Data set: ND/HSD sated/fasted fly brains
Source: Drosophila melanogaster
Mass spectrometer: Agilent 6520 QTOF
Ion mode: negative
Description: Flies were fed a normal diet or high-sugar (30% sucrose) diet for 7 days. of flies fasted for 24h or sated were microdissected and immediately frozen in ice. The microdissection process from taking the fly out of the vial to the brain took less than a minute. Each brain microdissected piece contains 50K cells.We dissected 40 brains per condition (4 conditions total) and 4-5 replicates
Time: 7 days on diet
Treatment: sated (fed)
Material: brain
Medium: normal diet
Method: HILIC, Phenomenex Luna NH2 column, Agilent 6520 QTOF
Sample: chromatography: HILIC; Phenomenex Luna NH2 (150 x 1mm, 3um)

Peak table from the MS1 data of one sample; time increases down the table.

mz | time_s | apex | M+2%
356.998 | 2070 | 6.7e2 | -
458.829 | 2070 | 6.6e2 | -
247.047 | 2071 | 1.1e3 | -
723.481 | 2072 | 8.6e2 | -
141.016 | 2072 | 6.6e2 | -
233.046 | 2073 | 1.2e3 | -
156.945 | 2073 | 1.1e3 | -
435.083 | 2073 | 8.9e2 | -
288.908 | 2074 | 1.6e3 | -
358.878 | 2075 | 1.0e3 | -
155.948 | 2079 | 1.1e3 | -
457.831 | 2080 | 7.7e2 | -
395.867 | 2083 | 1.4e3 | -
958.970 | 2083 | 8.1e2 | -
997.016 | 2084 | 1.1e3 | -
1015.986 | 2084 | 1.1e3 | -
285.100 | 2086 | 1.4e3 | -
247.049 | 2086 | 1.0e3 | -
285.048 | 2086 | 8.8e2 | -
330.915 | 2086 | 7.4e2 | -
274.882 | 2087 | 7.0e2 | -
311.902 | 2089 | 7.0e2 | -
310.901 | 2090 | 1.3e3 | -
285.043 | 2090 | 1.1e3 | -
254.904 | 2090 | 6.6e2 | -
356.995 | 2091 | 8.5e2 | -
177.041 | 2092 | 8.9e2 | -
234.921 | 2093 | 1.3e3 | -
294.888 | 2095 | 7.9e2 | -
395.867 | 2096 | 1.3e3 | -
214.913 | 2097 | 7.9e2 | -
312.907 | 2099 | 1.1e3 | -
1015.983 | 2099 | 9.8e2 | -
199.169 | 2100 | 6.9e2 | -
285.048 | 2101 | 1.1e3 | -
150.940 | 2101 | 7.0e2 | -
193.051 | 2102 | 1.2e3 | -
293.893 | 2105 | 6.5e2 | -
318.887 | 2106 | 7.5e2 | -
234.924 | 2107 | 1.1e3 | -
209.068 | 2107 | 8.3e2 | -
294.891 | 2107 | 6.6e2 | -
247.053 | 2109 | 9.9e2 | -
199.171 | 2110 | 7.9e2 | -
255.233 | 2111 | 2.2e3 | -
356.997 | 2112 | 8.0e2 | -
233.049 | 2113 | 8.6e2 | -
120.039 | 2113 | 8.0e2 | -
152.933 | 2114 | 7.5e2 | -
710.971 | 2114 | 6.5e2 | -
176.929 | 2116 | 8.6e2 | -
412.821 | 2116 | 7.3e2 | -
706.987 | 2116 | 6.5e2 | -
293.889 | 2117 | 6.6e2 | -
214.912 | 2120 | 9.2e2 | -
285.100 | 2121 | 1.5e3 | -
476.841 | 2121 | 1.0e3 | -
440.871 | 2123 | 7.5e2 | -
129.092 | 2123 | 6.7e2 | -
285.046 | 2125 | 1.0e3 | -
233.044 | 2126 | 1.0e3 | -
458.831 | 2128 | 7.8e2 | -
247.048 | 2130 | 1.1e3 | -
257.925 | 2130 | 8.0e2 | -
138.936 | 2130 | 7.0e2 | -
253.023 | 2131 | 8.6e2 | -
177.045 | 2133 | 7.5e2 | -
257.922 | 2134 | 9.5e2 | -
235.183 | 2135 | 6.8e2 | -
414.872 | 2137 | 1.0e3 | -
209.065 | 2137 | 6.6e2 | -
358.877 | 2138 | 7.6e2 | -
138.941 | 2138 | 6.5e2 | -
1002.922 | 2139 | 1.6e3 | -
227.201 | 2139 | 7.6e2 | -
578.815 | 2140 | 7.3e2 | -
293.890 | 2141 | 6.8e2 | -
318.892 | 2141 | 6.5e2 | -
356.994 | 2142 | 8.1e2 | -
311.906 | 2143 | 7.8e2 | -
287.911 | 2143 | 7.3e2 | -
535.809 | 2143 | 6.9e2 | -
1015.973 | 2144 | 8.6e2 | -
174.058 | 2144 | 7.9e2 | -
1042.045 | 2144 | 7.4e2 | -
235.180 | 2149 | 8.6e2 | -
358.881 | 2151 | 8.4e2 | -
285.045 | 2152 | 1.2e3 | -
312.903 | 2153 | 1.2e3 | -
193.054 | 2153 | 1.1e3 | -
370.870 | 2153 | 7.7e2 | -
414.875 | 2155 | 9.7e2 | -
330.915 | 2155 | 7.4e2 | -
958.970 | 2156 | 1.1e3 | -
312.907 | 2159 | 1.3e3 | -
120.038 | 2159 | 1.0e3 | -
257.924 | 2159 | 8.6e2 | -
208.070 | 2160 | 1.8e3 | -
94.981 | 2160 | 7.4e2 | -
199.171 | 2160 | 7.3e2 | -
